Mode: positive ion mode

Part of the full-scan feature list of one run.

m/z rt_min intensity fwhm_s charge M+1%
125.962 12.32 9.8e0 4 - -
143.961 12.33 3.3e1 17 - -
141.996 12.33 1.5e1 5 - -
556.443 12.34 7.1e0 3 - -
349.297 12.35 1.0e1 5 - -
579.295 12.35 1.4e1 4 - -
256.920 12.35 1.0e1 3 - -
158.961 12.36 4.9e1 8 - -
142.988 12.37 1.9e1 7 - -
100.956 12.37 8.1e0 12 - -
101.961 12.37 7.1e0 4 - -
128.952 12.39 1.6e1 11 - -
102.508 12.39 8.1e0 7 - -
137.964 12.40 1.4e1 13 - -
101.508 12.40 1.2e1 6 - -
245.879 12.41 1.1e1 5 - -
140.995 12.41 2.7e1 8 - -
243.887 12.41 2.2e1 11 - -
178.998 12.43 9.1e0 5 - -
313.907 12.43 9.1e0 13 - -
144.984 12.43 8.1e0 9 - -
188.978 12.43 7.1e0 4 - -
394.363 12.44 7.1e0 3 - -
101.009 12.45 9.1e0 11 - -
336.311 12.45 7.8e0 3 - -
126.975 12.45 7.1e0 5 - -
165.989 12.46 1.5e1 5 - -
130.965 12.46 1.6e1 12 - -
223.981 12.46 1.2e1 4 - -
140.998 12.47 2.6e1 4 - -
201.002 12.47 6.6e0 3 - -
111.522 12.48 4.7e1 9 - -
110.518 12.48 9.1e0 5 - -
158.001 12.49 1.3e1 7 - -
140.956 12.49 9.3e0 4 - -
143.963 12.50 4.5e1 12 - -
256.930 12.50 7.1e0 4 - -
335.270 12.51 1.8e1 3 - -
114.017 12.51 8.1e0 5 - -
241.891 12.52 2.5e1 5 - -
110.021 12.53 3.4e1 7 - -
243.888 12.53 2.3e1 5 - -
113.966 12.54 4.2e1 28 - -
128.953 12.54 2.0e1 4 - -
284.909 12.54 1.4e1 5 - -
158.964 12.55 5.4e1 25 - -
522.355 12.55 3.7e1 7 - -
115.966 12.55 3.6e1 10 - -
112.519 12.55 2.6e1 15 - -
156.989 12.55 1.5e1 5 - -
182.191 12.55 7.1e0 3 - -
140.995 12.56 3.2e1 5 - -
145.956 12.56 1.7e1 3 - -
101.967 12.57 6.8e0 4 - -
182.966 12.57 3.0e1 4 - -
125.966 12.57 8.7e0 3 - -
380.332 12.57 8.1e0 7 - -
117.959 12.58 1.5e1 5 - -
184.985 12.59 3.8e1 6 - -
101.072 12.59 1.4e1 4 - -
556.447 12.59 1.3e1 8 - -
141.958 12.61 4.3e1 5 - -
182.975 12.61 3.3e1 4 - -
243.885 12.61 2.6e1 6 - -
241.888 12.62 2.7e1 4 - -
140.991 12.62 2.3e1 3 - -
245.873 12.62 8.1e0 7 - -
110.018 12.63 4.0e1 22 - -
138.984 12.63 9.5e0 5 - -
114.017 12.63 8.1e0 4 - -
408.380 12.65 7.1e0 3 - -
117.963 12.66 1.2e1 3 - -
115.967 12.68 3.9e1 6 - -
429.320 12.68 2.0e1 2 - -
171.148 12.68 7.3e0 3 - -
149.988 12.68 7.1e0 4 - -
184.989 12.68 4.6e1 6 - -
112.521 12.68 2.9e1 9 - -
468.396 12.69 2.5e1 6 - -
512.422 12.69 1.6e1 6 - -
138.980 12.69 9.3e0 2 - -
110.525 12.70 7.1e0 3 - -
111.521 12.71 4.7e1 31 - -
473.343 12.71 2.3e1 5 - -
408.360 12.71 1.0e1 4 - -
113.966 12.73 4.2e1 9 - -
130.013 12.73 1.1e1 8 - -
340.374 12.73 6.8e0 4 - -
165.990 12.73 1.6e1 3 - -
101.009 12.73 1.2e1 10 - -
128.954 12.73 1.1e1 5 - -
149.022 12.73 1.1e1 8 - -
438.376 12.74 1.0e1 6 - -
125.971 12.74 9.7e0 5 - -
182.969 12.75 3.5e1 5 - -
429.327 12.76 2.9e1 6 - -
140.956 12.76 1.1e1 4 - -
169.978 12.76 9.1e0 4 - -
153.988 12.77 7.1e0 6 - -
452.392 12.78 1.2e1 5 - -
102.510 12.78 7.6e0 3 - -
141.961 12.79 4.9e1 7 - -
182.976 12.79 3.4e1 8 - -
407.339 12.79 1.8e1 5 - -
165.992 12.79 1.7e1 3 - -
313.905 12.79 8.1e0 5 - -
158.968 12.82 3.8e1 4 - -
117.964 12.82 1.8e1 6 - -
284.913 12.82 1.4e1 9 - -
491.273 12.83 1.1e1 5 - -
186.976 12.84 3.7e1 5 - -
100.013 12.84 2.0e1 9 - -
113.964 12.84 3.2e1 14 - -
128.953 12.84 2.0e1 11 - -
363.310 12.86 1.8e1 11 - -
144.984 12.86 1.2e1 8 - -
125.974 12.86 8.3e0 6 - -
380.344 12.87 9.1e0 5 - -
114.014 12.87 7.1e0 5 - -
130.968 12.88 1.7e1 6 - -
184.985 12.89 4.5e1 13 - -
137.964 12.90 1.5e1 13 - -
114.971 12.90 7.1e0 8 - -
113.519 12.90 7.1e0 5 - -
182.965 12.91 3.6e1 7 - -
100.960 12.91 8.1e0 8 - -
145.958 12.92 2.1e1 4 - -
363.315 12.93 1.7e1 10 - -
165.986 12.93 1.7e1 5 - -
169.981 12.94 8.1e0 8 - -
385.304 12.95 2.5e1 4 - -
140.963 12.95 1.6e1 4 - -
125.969 12.95 1.2e1 5 - -
184.989 12.96 5.3e1 15 - -
110.516 12.96 8.9e0 4 - -
243.891 12.97 2.8e1 6 - -
149.023 12.97 1.2e1 5 - -
159.972 12.97 7.1e0 4 - -
110.020 12.98 3.6e1 13 - -
113.017 12.99 3.7e1 29 - -
144.981 12.99 9.1e0 4 - -
274.877 12.99 6.9e0 5 - -
178.988 13.01 7.1e0 6 - -
100.014 13.01 1.9e1 8 - -
131.527 13.01 7.1e0 4 - -
169.981 13.01 7.1e0 2 - -
313.907 13.02 1.0e1 5 - -
124.966 13.02 7.1e0 4 - -
438.373 13.02 7.0e0 7 - -
145.956 13.03 2.1e1 3 - -
158.964 13.04 3.7e1 17 - -
509.293 13.04 1.7e1 10 - -
101.071 13.05 1.8e1 9 - -
165.988 13.06 2.0e1 8 - -
158.002 13.06 1.0e1 4 - -
159.969 13.06 9.6e0 4 - -
130.969 13.06 9.4e0 5 - -
394.352 13.06 1.0e1 5 - -
102.131 13.06 7.4e0 4 - -
117.966 13.07 1.3e1 5 - -
340.354 13.10 9.1e0 6 - -
614.482 13.10 8.1e0 4 - -
565.203 13.10 7.1e0 5 - -
102.512 13.10 7.1e0 6 - -
223.985 13.12 1.5e1 6 - -
424.363 13.12 8.1e0 4 - -
143.964 13.12 5.0e1 5 - -
186.977 13.12 3.4e1 5 - -
117.961 13.12 1.7e1 12 - -
185.980 13.12 8.1e0 6 - -
138.970 13.13 1.0e1 5 - -
108.963 13.13 8.1e0 6 - -
337.275 13.14 4.7e1 6 - -
145.954 13.14 2.6e1 8 - -
113.015 13.15 2.8e1 4 - -
338.284 13.15 1.1e1 6 - -
128.954 13.16 1.5e1 12 - -
101.009 13.16 1.3e1 11 - -
284.916 13.16 1.0e1 4 - -
130.971 13.17 9.1e0 6 - -
100.012 13.18 2.0e1 28 - -
126.969 13.18 6.5e0 5 - -
165.986 13.19 1.7e1 4 - -
142.992 13.20 2.0e1 8 - -
125.967 13.20 1.3e1 6 - -
112.967 13.20 1.1e1 7 - -
102.512 13.20 7.1e0 4 - -
242.891 13.20 6.7e0 8 - -
113.966 13.22 3.5e1 14 - -
313.922 13.22 1.2e1 5 - -
143.960 13.23 5.6e1 7 - -
100.957 13.23 6.2e0 4 - -
101.006 13.23 1.1e1 7 - -
243.888 13.24 3.4e1 9 - -
101.508 13.24 1.3e1 7 - -
140.958 13.25 1.4e1 5 - -
113.016 13.27 2.7e1 6 - -
112.518 13.28 3.0e1 31 - -
117.957 13.28 1.5e1 6 - -
183.962 13.30 7.1e0 10 - -
380.335 13.31 9.0e0 4 - -
156.991 13.32 1.5e1 7 - -
243.883 13.33 3.5e1 3 - -
130.967 13.33 1.0e1 7 - -
241.887 13.34 3.4e1 6 - -
284.917 13.34 1.9e1 4 - -
408.363 13.34 7.1e0 6 - -
531.389 13.35 8.1e0 7 - -
128.956 13.36 1.4e1 4 - -
147.953 13.36 7.1e0 3 - -
158.965 13.37 3.1e1 14 - -
156.995 13.37 1.7e1 4 - -
144.983 13.37 1.0e1 6 - -
313.911 13.37 1.0e1 5 - -
149.028 13.37 7.1e0 3 - -
243.887 13.39 3.8e1 7 - -
110.018 13.39 3.5e1 29 - -
337.285 13.39 3.0e1 5 - -
165.987 13.39 2.3e1 5 - -
101.505 13.39 1.1e1 7 - -
125.965 13.39 1.0e1 4 - -
154.997 13.39 7.3e0 5 - -
182.190 13.39 7.1e0 4 - -
184.989 13.41 4.8e1 6 - -
417.248 13.41 1.9e1 4 - -
141.959 13.42 3.4e1 5 - -
182.960 13.43 2.6e1 5 - -
258.904 13.43 1.4e1 5 - -
140.997 13.44 4.0e1 11 - -
452.420 13.44 8.1e0 3 - -
223.994 13.45 2.2e1 6 - -
144.983 13.45 1.5e1 3 - -
101.007 13.45 1.5e1 3 - -
639.163 13.45 1.0e1 4 - -
541.199 13.46 1.0e1 4 - -
834.599 13.46 6.3e0 5 - -
113.966 13.47 2.7e1 27 - -
312.262 13.47 2.7e1 4 - -
284.916 13.47 1.8e1 8 - -
145.955 13.48 2.4e1 18 - -
466.283 13.48 1.3e1 4 - -
101.511 13.49 1.4e1 7 - -
125.968 13.49 8.1e0 5 - -
156.991 13.50 1.3e1 4 - -
302.985 13.50 1.3e1 4 - -
313.913 13.50 1.2e1 6 - -
417.238 13.50 1.0e1 3 - -
108.963 13.50 7.1e0 4 - -
606.595 13.50 7.0e0 5 - -
101.072 13.50 2.2e1 14 - -
165.989 13.51 2.3e1 3 - -
465.256 13.52 4.8e1 9 - -
182.970 13.52 3.3e1 5 - -
337.272 13.52 1.7e1 7 - -
270.091 13.52 1.5e1 3 - -
114.015 13.52 8.1e0 6 - -
243.888 13.55 4.5e1 4 - -
141.984 13.55 3.5e1 9 - -
241.891 13.55 2.6e1 5 - -
102.129 13.55 1.1e1 3 - -
291.115 13.55 7.1e0 3 - -
438.397 13.56 1.1e1 6 - -
154.970 13.56 1.0e1 3 - -
113.521 13.56 7.1e0 4 - -
223.990 13.56 2.3e1 5 - -
141.960 13.57 3.8e1 8 - -
483.275 13.57 2.3e1 6 - -
114.012 13.57 1.3e1 7 - -
286.906 13.58 1.0e1 6 - -
101.968 13.58 8.4e0 4 - -
140.995 13.59 3.8e1 6 - -
113.016 13.59 3.6e1 42 - -
101.011 13.59 1.4e1 18 - -
244.889 13.59 1.3e1 3 - -
144.987 13.60 1.8e1 6 - -
137.965 13.60 1.7e1 6 - -
128.956 13.61 1.0e1 7 - -
464.416 13.61 7.1e0 3 - -
505.259 13.62 2.3e1 3 1 30
241.888 13.63 3.3e1 5 - -
302.973 13.63 2.0e1 6 - -
466.265 13.63 1.9e1 3 - -
125.968 13.63 9.7e0 7 - -
422.388 13.64 7.6e0 7 - -
117.961 13.66 1.8e1 10 - -
639.119 13.66 1.3e1 7 - -
570.467 13.66 9.1e0 3 - -
102.126 13.66 7.1e0 3 - -
447.261 13.67 3.6e1 4 - -
452.416 13.69 1.2e1 5 - -
182.966 13.70 3.6e1 4 - -
539.206 13.70 2.9e1 3 - -
142.987 13.70 1.6e1 3 - -
377.332 13.70 7.1e0 5 - -
290.618 13.71 1.7e1 3 - -
536.197 13.71 7.1e0 2 - -
140.993 13.72 3.8e1 4 - -
141.975 13.72 5.3e1 4 - -
312.256 13.72 3.2e1 4 - -
243.889 13.73 4.1e1 3 - -
284.916 13.74 2.3e1 6 - -
115.967 13.75 3.8e1 21 - -
839.569 13.75 1.1e1 7 - -
270.095 13.76 2.5e1 6 - -
113.018 13.77 2.8e1 8 - -
270.100 13.77 2.0e1 5 - -
505.261 13.78 4.0e1 4 - -
158.968 13.78 2.4e1 5 - -
102.127 13.78 8.4e0 11 - -
539.188 13.78 4.7e1 12 - -
141.955 13.78 2.2e1 4 - -
658.532 13.78 8.1e0 5 - -
466.274 13.79 1.6e1 6 - -
117.960 13.79 1.2e1 3 - -
537.197 13.80 1.8e1 6 - -
256.914 13.80 1.2e1 5 - -
244.891 13.80 1.2e1 5 - -
101.074 13.81 2.3e1 6 - -
790.592 13.81 2.1e1 6 - -
746.562 13.81 1.6e1 4 - -
540.204 13.81 1.6e1 12 - -
312.265 13.82 4.0e1 2 - -
302.986 13.82 2.2e1 8 - -
592.576 13.82 7.1e0 3 - -
447.258 13.83 5.5e1 8 - -
243.885 13.83 4.8e1 7 - -
541.193 13.83 3.0e1 6 - -
443.330 13.83 1.4e1 4 - -
429.319 13.83 1.2e1 5 - -
337.326 13.83 9.1e0 3 - -
505.250 13.83 3.5e1 8 - -
140.999 13.84 4.7e1 13 - -
101.070 13.84 1.8e1 2 - -
594.589 13.84 6.9e0 7 - -
145.954 13.85 2.4e1 4 - -
241.890 13.86 2.0e1 4 - -
114.017 13.86 8.1e0 5 - -
143.961 13.87 6.0e1 11 - -
100.013 13.87 2.1e1 14 - -
443.341 13.87 1.0e1 5 - -
399.306 13.88 1.7e1 5 - -
256.919 13.88 1.4e1 3 - -
465.260 13.89 4.1e1 5 - -
466.422 13.89 1.3e1 5 - -
429.332 13.89 1.1e1 4 - -
113.966 13.90 2.5e1 10 - -
364.347 13.90 1.3e1 4 - -
100.957 13.90 1.0e1 4 - -
878.646 13.92 8.1e0 4 - -
658.523 13.93 1.0e1 10 - -
141.001 13.94 4.4e1 5 - -
564.542 13.94 8.1e0 4 - -
243.884 13.95 4.4e1 3 - -
114.012 13.95 1.1e1 8 - -
389.822 13.95 7.1e0 4 - -
124.963 13.95 6.3e0 6 - -
182.964 13.96 4.3e1 13 - -
186.982 13.97 3.7e1 20 - -
101.508 13.97 1.8e1 13 - -
156.987 13.99 1.0e1 7 - -
284.914 14.00 2.1e1 13 - -
100.013 14.00 2.0e1 4 - -
140.959 14.01 1.4e1 4 - -
137.968 14.01 1.2e1 6 - -
862.618 14.01 8.1e0 5 - -
142.990 14.02 2.1e1 5 - -
115.965 14.05 3.5e1 14 - -
110.020 14.05 2.1e1 17 - -
594.587 14.05 8.1e0 7 - -
634.643 14.05 7.1e0 5 - -
804.605 14.05 7.1e0 4 - -
125.970 14.05 8.1e0 4 - -
115.967 14.06 3.6e1 14 - -
538.536 14.06 1.0e1 3 - -
795.534 14.06 1.0e1 5 - -
178.988 14.06 9.1e0 2 - -
100.013 14.07 2.6e1 16 - -
790.589 14.07 1.7e1 6 - -
100.959 14.07 8.1e0 7 - -
508.485 14.08 9.1e0 3 - -
580.575 14.09 1.1e1 5 - -
452.411 14.10 1.4e1 6 - -
566.568 14.10 1.2e1 3 - -
112.965 14.10 7.1e0 9 - -
101.072 14.10 2.4e1 8 - -
223.991 14.10 2.1e1 4 - -
101.006 14.10 1.5e1 5 - -
355.282 14.10 1.1e1 4 - -
182.966 14.11 3.5e1 12 - -
145.956 14.11 2.5e1 8 - -
570.457 14.11 1.3e1 3 - -
443.334 14.12 1.1e1 8 - -
575.404 14.12 9.1e0 6 - -
576.545 14.12 7.4e0 4 - -
610.650 14.12 7.1e0 4 - -
140.994 14.13 4.3e1 17 - -
487.354 14.13 1.1e1 3 - -
536.517 14.13 8.5e0 9 - -
156.983 14.14 1.2e1 4 - -
380.347 14.14 1.2e1 3 - -
